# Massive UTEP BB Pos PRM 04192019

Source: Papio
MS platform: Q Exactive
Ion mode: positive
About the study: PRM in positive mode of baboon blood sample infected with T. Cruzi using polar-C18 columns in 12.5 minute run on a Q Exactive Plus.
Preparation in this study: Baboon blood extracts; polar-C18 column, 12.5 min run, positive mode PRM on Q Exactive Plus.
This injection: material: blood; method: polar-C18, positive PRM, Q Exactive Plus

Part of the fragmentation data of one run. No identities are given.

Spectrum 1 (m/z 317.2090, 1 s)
mass/charge  abundance
312.8234     435
307.8102     322
306.8120     852
294.8669     300
285.8375     286
282.8120     273
270.8593     667
252.8485     999
242.8636     382
224.8990     366
224.8537     288
208.8827     586
206.8876     426
196.8589     611

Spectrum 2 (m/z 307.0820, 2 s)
mass/charge  abundance
283.8758     751
278.8980     235
265.8743     242
255.8810     999
226.8952     189
208.8828     341
199.8910     398
197.8910     225
182.8879     247
180.8887     196
113.9639     191
113.8702     181
72.9377      201
57.9356      807

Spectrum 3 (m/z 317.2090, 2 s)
mass/charge  abundance
306.8129     352
294.8666     336
294.3335     327
293.8599     883
281.8597     999
276.8547     254
266.8737     377
208.8832     488
180.8874     160
141.9585     158
113.9641     401
84.9602      270
72.9377      450
55.9352      338

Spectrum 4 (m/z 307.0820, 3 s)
mass/charge  abundance
283.8766     759
278.8985     267
265.8735     173
255.8811     999
225.8693     151
208.8835     100
199.8910     469
197.8911     125
182.8885     287
180.8886     95
113.8701     150
70.0439      94
57.9356      825
55.9353      93

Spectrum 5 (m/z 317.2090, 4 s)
mass/charge  abundance
311.8715     111
306.8119     148
294.8654     462
293.8603     999
283.8761     262
281.8600     854
276.8565     144
266.8731     360
250.8778     107
248.9017     129
208.8827     260
113.9641     147
84.9600      144
72.9377      245

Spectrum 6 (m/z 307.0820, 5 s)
mass/charge  abundance
283.8761     598
278.8982     242
265.8708     156
255.8812     999
237.8707     169
217.9010     173
208.8834     190
199.8909     431
197.8755     164
182.8883     262
180.8880     135
70.0435      146
57.9356      709
55.9352      128

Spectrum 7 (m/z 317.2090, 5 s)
mass/charge  abundance
311.8696     102
299.8719     98
294.8692     285
293.8925     100
293.8603     999
284.8830     84
283.8764     119
281.8606     599
266.8731     233
250.8781     107
208.8835     130
113.9638     125
84.9602      143
55.9352      206

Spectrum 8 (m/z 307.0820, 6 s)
mass/charge  abundance
283.8764     792
278.8994     281
265.8727     233
255.8809     999
237.8720     169
226.8936     203
217.9012     157
208.8836     280
199.8913     501
197.8754     216
182.8884     239
113.8701     168
70.0424      153
57.9356      655

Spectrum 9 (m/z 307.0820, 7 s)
mass/charge  abundance
283.8757     742
278.8979     286
265.8718     200
255.8812     999
237.8713     220
226.8936     160
217.9018     159
208.8834     203
199.8911     450
197.8754     214
182.8889     274
180.8882     146
113.8696     159
57.9356      780

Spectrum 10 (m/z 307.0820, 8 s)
mass/charge  abundance
283.8752     654
278.8986     255
255.8813     999
237.8711     227
208.8832     273
199.8912     398
197.8914     178
197.8757     141
182.8883     264
113.8702     162
84.9604      172
70.0445      176
57.9356      918
55.9352      158

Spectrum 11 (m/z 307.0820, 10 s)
mass/charge  abundance
283.8751     624
278.8985     186
265.8709     175
264.8721     149
255.8813     999
237.8711     87
217.9027     143
208.8829     252
199.8911     357
197.8914     84
182.8883     199
113.8700     85
70.0443      180
57.9356      600

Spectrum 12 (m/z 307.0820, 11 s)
mass/charge  abundance
283.8756     715
278.8988     190
265.8755     163
255.8816     999
237.8716     117
217.9016     189
208.8842     356
199.8916     379
197.8914     113
182.8881     238
113.8693     165
72.9377      97
70.0426      100
57.9356      804

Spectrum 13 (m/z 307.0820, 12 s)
mass/charge  abundance
283.8766     655
278.8983     254
264.8731     196
255.8811     999
217.9021     201
208.8832     325
199.8920     391
197.8754     112
182.8886     253
84.9601      199
72.9377      196
70.0424      139
57.9356      898
55.9351      170

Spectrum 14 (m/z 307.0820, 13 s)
mass/charge  abundance
283.8770     769
278.8990     471
265.8748     737
264.8718     348
255.8813     999
235.8946     285
227.8939     309
226.8940     438
209.8845     503
208.8827     778
199.8903     526
197.8916     282
180.8883     280
57.9356      710

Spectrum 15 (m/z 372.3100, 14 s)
mass/charge  abundance
304.8944     26
304.8534     28
236.9062     149
208.8828     26
158.9641     126
90.9772      999

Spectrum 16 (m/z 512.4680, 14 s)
mass/charge  abundance
394.8349     62
376.8217     44
308.8921     121
307.8935     52
275.7993     33
258.8944     35
226.9517     206
191.0764     68
158.9641     215
90.9771      999
90.8709      29

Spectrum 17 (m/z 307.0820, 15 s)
mass/charge  abundance
238.9077     66
219.9447     292
197.9634     78
187.9728     258
180.8944     81
165.9908     68
164.9198     638
158.9647     44
132.9129     140
132.0033     648
110.9313     85
92.9814      41
90.9771      999
70.0440      98

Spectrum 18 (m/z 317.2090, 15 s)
mass/charge  abundance
317.2081     61
252.0980     54
248.8817     242
222.0875     46
198.0871     100
197.0894     127
191.0767     515
191.0409     124
180.8943     999
176.0815     27
164.9202     48
152.0818     126
136.0371     27
122.0714     73

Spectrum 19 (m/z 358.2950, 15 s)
mass/charge  abundance
290.8666     91
244.8702     21
232.9091     100
222.8792     302
186.9121     30
164.9206     999
96.9223      173

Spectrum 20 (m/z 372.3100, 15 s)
mass/charge  abundance
246.8678     160
244.8692     63
236.9090     116
235.9585     141
186.9119     345
177.0246     66
164.9205     62
158.9646     55
150.0138     51
120.0035     999
100.9175     140
98.9195      151
90.9771      819
80.9484      522

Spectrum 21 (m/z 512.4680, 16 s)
mass/charge  abundance
280.0922     129
268.8465     98
266.8496     92
258.8179     208
256.8207     78
221.0185     91
208.8910     151
200.8594     79
198.8622     106
140.9036     81
104.1074     95
96.9222      129
82.9455      914
80.9484      999

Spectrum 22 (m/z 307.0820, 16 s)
mass/charge  abundance
238.8530     48
219.9452     61
191.0767     238
191.0404     999
187.9732     60
186.9117     83
181.0085     88
180.8940     142
173.0298     63
134.0191     86
132.9871     96
132.0032     146
104.9925     38
80.9483      52

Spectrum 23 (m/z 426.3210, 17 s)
mass/charge  abundance
250.9197     55
192.0432     145
191.0764     140
191.0404     999
174.0137     117
164.9206     281
135.0030     784
134.0189     737
120.0032     122
114.8931     71
112.8959     51
96.9221      331
82.9455      112
80.9484      522

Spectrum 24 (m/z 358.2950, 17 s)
mass/charge  abundance
245.0735     120
239.1117     57
231.9715     64
222.8792     278
184.0945     255
181.0084     117
174.0141     344
164.9205     934
125.0208     120
114.8935     133
96.9223      999
82.9453      65
80.9485      551
62.9824      117

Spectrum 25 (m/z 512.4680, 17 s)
mass/charge  abundance
280.0917     98
268.8466     81
266.8491     96
258.8177     191
208.8909     134
200.8591     89
198.8621     78
162.0500     92
160.0346     184
135.0030     322
96.9222      262
90.9770      78
82.9454      877
80.9484      999

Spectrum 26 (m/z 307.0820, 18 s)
mass/charge  abundance
191.0764     131
191.0404     688
181.0083     232
180.8936     77
162.9977     99
141.0719     606
140.0682     999
135.0030     162
134.0188     101
132.9875     69
132.0034     113
120.9877     72
74.0970      160
62.9824      79

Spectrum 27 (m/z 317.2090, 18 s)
mass/charge  abundance
280.9622     77
258.8183     40
212.9720     51
200.8591     52
198.8624     99
191.0765     41
191.0405     350
181.0084     44
154.9692     154
140.9037     37
134.0191     30
82.9455      662
80.9484      999
62.9825      61

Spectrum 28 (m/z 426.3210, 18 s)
mass/charge  abundance
310.8752     82
299.9604     69
252.9171     72
250.9202     87
232.8948     66
231.9723     74
191.0404     89
174.0138     202
164.9205     89
140.0683     161
135.0030     999
134.0191     73
96.9222      249
80.9484      300

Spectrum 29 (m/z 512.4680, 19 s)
mass/charge  abundance
270.9780     100
260.9490     163
258.8178     98
216.9229     63
208.8912     74
200.8591     52
176.0660     54
162.0499     55
160.0347     56
135.0030     999
96.9223      99
90.9771      58
82.9454      473
80.9484      691

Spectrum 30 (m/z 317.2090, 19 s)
mass/charge  abundance
280.9626     26
258.8171     40
200.8590     40
198.8624     97
191.0765     73
191.0404     552
181.0084     61
173.0299     41
154.9690     67
140.9039     41
134.0190     93
82.9454      633
80.9484      999
62.9825      42

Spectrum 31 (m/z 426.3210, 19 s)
mass/charge  abundance
310.8763     70
252.9173     67
250.9203     110
232.8955     170
191.0403     184
174.0138     154
164.9205     116
140.0682     185
135.0030     999
134.0189     120
120.0034     66
96.9222      507
82.9453      70
80.9484      345

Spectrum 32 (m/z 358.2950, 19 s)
mass/charge  abundance
245.0746     68
232.8953     108
231.9719     84
222.8798     66
184.9798     72
184.0945     249
174.0139     230
164.9203     297
164.0296     132
162.0504     102
125.0211     111
120.0035     90
96.9222      999
80.9484      297

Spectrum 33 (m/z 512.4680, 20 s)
mass/charge  abundance
280.0924     81
270.9778     92
260.9488     145
258.8177     168
216.9228     101
208.8910     128
198.8623     76
162.0500     130
160.0346     114
135.0030     901
96.9222      149
90.9770      76
82.9454      733
80.9484      999

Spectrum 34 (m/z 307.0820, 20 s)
mass/charge  abundance
219.9451     69
191.0768     183
191.0404     999
187.9728     77
181.0084     162
173.0300     70
162.9976     63
141.0719     226
140.0682     314
135.0029     87
134.0191     79
132.0033     158
80.9484      86
62.9824      56

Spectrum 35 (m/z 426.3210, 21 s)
mass/charge  abundance
310.8757     81
308.8780     41
252.9171     66
250.9197     97
192.9613     40
191.0770     26
191.0403     169
136.0062     24
135.0029     999
134.0189     59
82.9455      60
80.9484      230
62.9825      37

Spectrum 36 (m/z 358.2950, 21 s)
mass/charge  abundance
245.0743     174
242.9375     308
239.1108     246
231.9722     164
197.1009     152
184.9799     515
181.0080     340
174.0136     645
164.9190     130
104.9924     187
96.9221      214
82.9453      218
80.9484      999
62.9825      302

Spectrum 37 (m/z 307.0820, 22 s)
mass/charge  abundance
219.9449     116
191.0764     189
191.0405     999
187.9732     64
186.9121     65
181.0083     164
173.0301     61
164.9311     47
140.0684     100
132.9876     43
132.0034     223
104.9927     48
80.9485      215
62.9824      93

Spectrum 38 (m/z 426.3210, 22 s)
mass/charge  abundance
310.8766     79
308.8803     40
252.9172     48
250.9198     92
192.9616     63
192.0421     34
191.0767     33
191.0402     204
135.0030     999
134.0189     45
82.9454      93
80.9484      310
62.9825      51

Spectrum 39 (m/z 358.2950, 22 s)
mass/charge  abundance
245.0741     74
242.9381     324
241.0298     92
239.1112     115
184.9797     488
181.0084     306
180.9054     60
174.0141     484
164.9205     253
162.9975     119
104.9927     120
82.9455      78
80.9484      999
62.9825      124

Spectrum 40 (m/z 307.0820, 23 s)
mass/charge  abundance
219.9443     102
191.0771     259
191.0404     999
187.9725     100
186.9117     94
181.0081     175
164.9303     107
164.9198     74
141.0715     68
140.0682     87
135.0029     82
132.0034     241
80.9484      273
62.9825      102

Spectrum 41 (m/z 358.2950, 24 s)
mass/charge  abundance
242.9382     237
239.1116     85
197.1011     62
192.0234     87
189.0735     83
184.9804     370
181.0080     105
174.0139     481
164.9201     426
162.9982     62
135.0032     65
82.9457      85
80.9484      999
62.9826      212

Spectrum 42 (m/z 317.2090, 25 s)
mass/charge  abundance
280.9622     65
258.9330     25
258.8182     29
212.9720     40
200.9749     27
200.8588     49
198.8623     77
191.0406     84
164.9309     50
154.9691     124
140.9037     35
82.9454      597
80.9484      999
62.9825      59

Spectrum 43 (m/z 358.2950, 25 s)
mass/charge  abundance
298.9610     77
242.9384     195
222.8789     84
197.1014     76
189.0735     190
184.9798     332
184.8895     86
174.0137     410
164.9200     595
135.0034     386
96.9223      69
82.9454      172
80.9485      999
62.9826      107

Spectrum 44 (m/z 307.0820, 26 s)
mass/charge  abundance
191.0772     221
191.0403     907
186.9121     196
181.0088     329
180.8939     306
164.9331     461
164.9183     594
141.0721     307
140.0685     385
135.0029     999
132.0033     340
80.9483      604
70.0458      170
62.9825      279

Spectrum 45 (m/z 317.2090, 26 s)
mass/charge  abundance
280.9621     207
258.9799     53
238.9512     52
212.9725     123
200.9740     50
198.8622     60
191.0407     97
164.9324     60
154.9692     361
152.0817     60
135.0031     62
82.9455      614
80.9484      999
62.9825      115

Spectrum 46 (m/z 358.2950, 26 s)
mass/charge  abundance
300.9486     71
298.9605     64
268.9509     84
243.9179     66
222.8793     107
192.0247     118
189.0735     327
174.0140     558
164.9203     999
162.0140     99
149.0187     65
135.0029     741
80.9483      936
62.9824      120

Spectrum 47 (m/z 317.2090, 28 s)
mass/charge  abundance
280.9620     511
258.9801     124
238.9513     112
212.9723     381
197.0985     122
196.0943     82
194.9617     150
164.9194     52
154.9692     999
144.0348     65
143.0315     144
82.9455      87
80.9485      162
62.9825      240

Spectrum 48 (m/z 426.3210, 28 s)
mass/charge  abundance
299.9637     68
296.9356     280
280.9610     87
210.9360     116
176.0664     90
174.0138     367
170.9435     205
164.9322     83
164.9202     319
154.9691     443
144.9581     64
135.0030     999
80.9483      592
62.9826      315

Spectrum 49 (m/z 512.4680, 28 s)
mass/charge  abundance
338.1182     363
263.9109     31
248.0848     90
234.0237     46
177.0688     31
176.0658     999
174.0138     53
164.9202     251
162.0495     40
154.9693     29
104.1077     32
82.9456      36
80.9485      159
62.9826      108

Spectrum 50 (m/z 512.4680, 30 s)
mass/charge  abundance
396.0763     28
338.1185     289
248.0855     85
234.0237     79
226.0436     27
218.0767     27
184.9794     51
177.0691     29
176.0658     999
164.9201     137
86.0967      21
80.9486      27
62.9826      28

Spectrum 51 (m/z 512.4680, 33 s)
mass/charge  abundance
421.9594     23
350.1134     23
339.1226     30
338.1183     339
248.0851     114
234.0236     64
230.0724     23
218.0764     79
197.9580     21
177.0686     43
176.0658     999
164.9205     234
80.9485      42

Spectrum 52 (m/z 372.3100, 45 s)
mass/charge  abundance
318.1272     24
282.0704     146
222.0494     21
210.0502     999
203.1333     22
121.0021     27
120.0808     41
80.9484      25
62.9824      39

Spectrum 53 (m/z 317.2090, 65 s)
mass/charge  abundance
294.8640     422
293.8598     999
283.8759     221
281.8600     954
266.8696     255
198.0871     284
180.0931     228
155.0696     235
98.9756      488
90.9480      242
84.0810      310
56.9655      277

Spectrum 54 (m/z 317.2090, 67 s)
mass/charge  abundance
293.8616     999
281.8608     819
177.0447     183
135.0793     185
98.9754      368
55.9352      260

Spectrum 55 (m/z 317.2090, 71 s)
mass/charge  abundance
293.8608     999
283.8769     179
281.8609     793
265.9297     148
254.1368     207
193.9958     175
155.0700     166
154.9418     131
152.0822     166
98.9758      328
79.0550      163
77.0823      142

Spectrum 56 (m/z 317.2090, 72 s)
mass/charge  abundance
293.8600     892
283.8762     239
281.8601     999
266.8737     192
152.0828     167
130.0650     178
128.0705     176
84.9602      183
72.9378      214
70.0659      356

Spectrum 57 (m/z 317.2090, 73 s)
mass/charge  abundance
293.8596     999
281.8581     676
266.8742     211
155.0700     188
128.9410     160
113.0645     186
55.9351      182

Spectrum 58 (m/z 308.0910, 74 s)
mass/charge  abundance
290.1571     239
261.9725     999
238.0795     200
233.0777     224
164.9831     186
135.0680     340
86.0964      254
84.9602      425
70.0043      496
70.0008      306
61.9855      196

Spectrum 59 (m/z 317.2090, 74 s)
mass/charge  abundance
293.8608     999
283.8771     321
281.8607     849
265.8675     205
174.9000     175
148.0596     144
84.9600      168
84.0816      210
63.9107      108
55.9352      142

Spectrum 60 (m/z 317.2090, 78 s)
mass/charge  abundance
293.8606     999
281.8598     843
266.8720     265
254.1389     244
236.1304     172
225.0581     151
110.0718     210
84.0816      160

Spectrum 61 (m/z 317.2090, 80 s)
mass/charge  abundance
293.8612     999
283.8775     300
281.8600     728
266.8735     179
249.0620     221
236.1293     215
102.0941     178
84.9598      558
84.0811      149

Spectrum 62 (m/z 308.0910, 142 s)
mass/charge  abundance
89.9651      817
84.0813      999
56.9405      829

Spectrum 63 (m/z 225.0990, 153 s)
mass/charge  abundance
208.0419     999
207.0573     108
190.0314     56
180.0470     580
179.0435     81
171.0760     268
170.0675     92
165.0235     32
153.0654     71
152.0157     33
143.0811     572
142.0729     149
141.0109     36
67.0549      43

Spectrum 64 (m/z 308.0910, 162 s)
mass/charge  abundance
290.1497     662
262.9888     144
262.1551     481
246.1602     128
244.1446     999
216.1494     259
199.0283     98
160.0872     93
146.0717     229
134.0711     200
133.0636     479
120.0557     119
95.0604      140
70.0043      93

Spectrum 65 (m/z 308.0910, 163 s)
mass/charge  abundance
290.1498     500
264.1703     92
262.9896     47
262.1551     431
246.1605     97
244.1445     999
216.1495     247
160.0873     63
146.0714     239
134.0714     130
133.0635     430
120.0557     92
110.0715     67
95.0607      100

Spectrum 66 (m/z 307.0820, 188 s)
mass/charge  abundance
289.1625     999
288.1593     80
261.1677     118
192.0972     57
191.0933     42
147.0994     24
137.0458     72
84.0813      21
70.0657      22
70.0498      54

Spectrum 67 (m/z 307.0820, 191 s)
mass/charge  abundance
289.1627     999
288.1596     142
261.1683     120
260.1644     25
205.1057     23
192.0979     76
191.0939     69
147.1000     25
146.0961     28
137.0457     51
70.0510      26

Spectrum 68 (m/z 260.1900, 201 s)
mass/charge  abundance
243.0836     64
242.0811     999
224.0708     54
214.0859     99
200.0706     319
196.0757     693
186.0916     230
172.0755     54
168.0808     310
167.0727     55
154.0653     57
144.0808     49
143.0728     85
93.0578      46

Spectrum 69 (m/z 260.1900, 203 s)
mass/charge  abundance
260.1863     54
242.0811     999
224.0710     93
214.0865     110
200.0706     400
196.0756     751
186.0915     249
172.0752     75
168.0808     329
167.0730     44
154.0652     59
146.0598     54
144.0807     67
143.0728     86

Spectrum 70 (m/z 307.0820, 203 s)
mass/charge  abundance
289.1013     633
153.0407     599
141.9960     441
137.0460     651
123.0803     429
120.0810     582
101.9806     447
93.0708      552
84.0813      999
70.0656      583
67.0549      771
57.0704      470

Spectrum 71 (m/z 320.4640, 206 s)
mass/charge  abundance
303.1478     27
303.1186     29
302.1751     112
242.1748     28
228.1592     25
210.1488     32
173.0556     29
137.0462     85
127.0505     102
121.0843     31
120.0810     999
97.0654      27
91.0547      25
88.0398      29

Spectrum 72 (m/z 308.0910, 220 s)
mass/charge  abundance
290.1748     999
290.1425     21
262.1802     125
178.0864     109
165.0786     135
137.0460     30
134.0965     20
120.0810     116
84.0813      20
70.0064      65

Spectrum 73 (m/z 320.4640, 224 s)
mass/charge  abundance
275.1752     37
208.0960     50
166.0863     38
144.0809     28
128.1071     999
120.0808     68
100.1125     38
72.0450      124

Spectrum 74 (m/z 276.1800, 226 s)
mass/charge  abundance
253.0548     999
252.8726     49
235.0445     57
171.0134     65
142.9819     66
119.0862     41
116.9666     237
110.0715     45
98.9562      50
91.0547      70
81.0705      47
80.9456      171
69.9903      139
55.0550      47

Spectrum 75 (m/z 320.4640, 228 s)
mass/charge  abundance
302.1149     96
298.0693     138
297.0662     999
288.1596     45
284.1021     241
275.0521     74
274.0500     446
256.1083     216
256.0397     104
214.0289     81
136.0511     43
128.1070     203
67.0550      73
51.9408      130

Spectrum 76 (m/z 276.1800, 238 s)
mass/charge  abundance
253.0551     999
252.8730     53
241.0558     183
235.0453     134
223.0446     85
147.1040     88
116.9664     239
98.9563      87
95.0860      94
91.0546      47
80.9458      127
79.0549      44
69.9913      109
56.9657      41

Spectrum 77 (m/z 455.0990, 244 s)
mass/charge  abundance
413.2678     33
328.0169     24
283.0855     50
279.1580     30
229.0744     31
129.0737     44
128.0708     999
100.0760     534
93.0702      33
86.0967      31
84.0813      28
81.0340      34
70.0657      145
67.0549      31

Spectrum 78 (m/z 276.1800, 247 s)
mass/charge  abundance
254.0565     59
253.0550     999
241.0550     231
235.0922     98
235.0446     141
223.0445     119
165.0029     43
119.0858     47
116.9664     292
98.9560      56
95.0861      40
91.0548      72
80.9457      134
67.0549      46

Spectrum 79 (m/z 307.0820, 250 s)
mass/charge  abundance
307.0831     837
289.1783     744
289.1455     570
109.0650     630
95.0861      598
91.0548      512
84.0813      664
81.0705      721
79.0546      659
70.0527      999
70.0496      595
69.0340      552
67.0550      638
55.0550      516

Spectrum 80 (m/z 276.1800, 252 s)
mass/charge  abundance
253.0550     999
241.0551     195
235.0923     122
235.0445     107
223.0437     87
137.0458     102
119.0857     44
116.9664     305
107.0861     43
95.0861      50
91.0546      91
80.9457      170
67.0550      49
56.9655      41

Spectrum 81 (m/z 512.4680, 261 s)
mass/charge  abundance
495.1968     108
494.1922     999
477.1855     48
476.1812     266
466.1974     134
448.1862     197
389.1728     88
388.1664     43
346.1553     45
313.1188     277
287.1038     50
285.1223     189
197.1069     119
184.0744     43

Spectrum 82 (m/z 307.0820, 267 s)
mass/charge  abundance
289.1826     999
159.1168     273
123.0805     274
107.0859     344
107.0494     377
105.0704     289
95.0861      486
93.0706      264
81.0703      414
79.0547      401
69.0706      292
67.0550      377
55.0549      353

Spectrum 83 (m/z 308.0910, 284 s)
mass/charge  abundance
286.0639     721
285.1006     892
285.0628     999
244.8100     533
138.0547     668
121.0753     556
95.0858      568
93.0703      709
81.0705      687
79.0547      817
69.0254      552
59.9306      560
56.9654      567
55.0549      779

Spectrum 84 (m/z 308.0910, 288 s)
mass/charge  abundance
293.1913     360
290.1825     524
285.1006     999
241.1097     383
151.1121     368
135.1181     341
95.0496      427
93.0703      597
81.0704      659
81.0338      386
70.0082      635
70.0049      489
67.0549      629
55.0551      393

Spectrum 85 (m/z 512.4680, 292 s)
mass/charge  abundance
495.2480     293
477.2382     422
326.0894     58
285.0630     999
283.0631     163
253.0977     65
218.0817     73
203.0210     122
189.0063     278
185.0104     171
174.9900     197
170.9950     70
143.0002     173
131.0002     147

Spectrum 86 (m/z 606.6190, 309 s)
mass/charge  abundance
431.2771     999
184.0733     128
124.9997     26
104.1075     107
86.0970      32

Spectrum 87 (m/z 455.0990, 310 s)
mass/charge  abundance
184.0734     705
133.0849     484
130.0646     538
105.0696     492
93.0703      924
91.0547      874
89.0600      937
86.0970      470
83.0859      615
81.0707      888
79.0550      486
67.0549      999
59.0501      855

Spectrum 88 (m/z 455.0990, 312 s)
mass/charge  abundance
405.2240     465
330.3985     518
299.0116     468
202.7765     469
131.0863     478
105.0705     543
93.0705      585
91.0547      662
89.0604      460
86.0969      688
81.0704      999
81.0341      704
79.0549      608
55.0187      463

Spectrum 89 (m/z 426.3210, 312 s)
mass/charge  abundance
408.2517     700
385.1519     533
357.0036     492
355.2571     557
267.0506     592
184.0738     662
103.0541     516
91.0548      594
86.0970      662
81.0706      871
79.0548      999
67.0550      730
59.0500      507

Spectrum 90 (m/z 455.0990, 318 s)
mass/charge  abundance
335.2184     576
268.1640     751
184.0732     508
131.0849     618
131.0010     455
95.0861      564
91.0545      532
85.0289      999
81.0706      526
79.0550      719
71.0497      434
69.0706      473
67.0548      611
55.0549      926

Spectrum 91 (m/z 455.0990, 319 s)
mass/charge  abundance
335.2219     591
184.0743     635
119.0857     758
107.0859     529
105.0702     618
95.0860      636
95.0496      415
93.0703      631
91.0546      478
81.0704      885
79.0548      662
67.0550      999
59.0500      600
57.0707      519
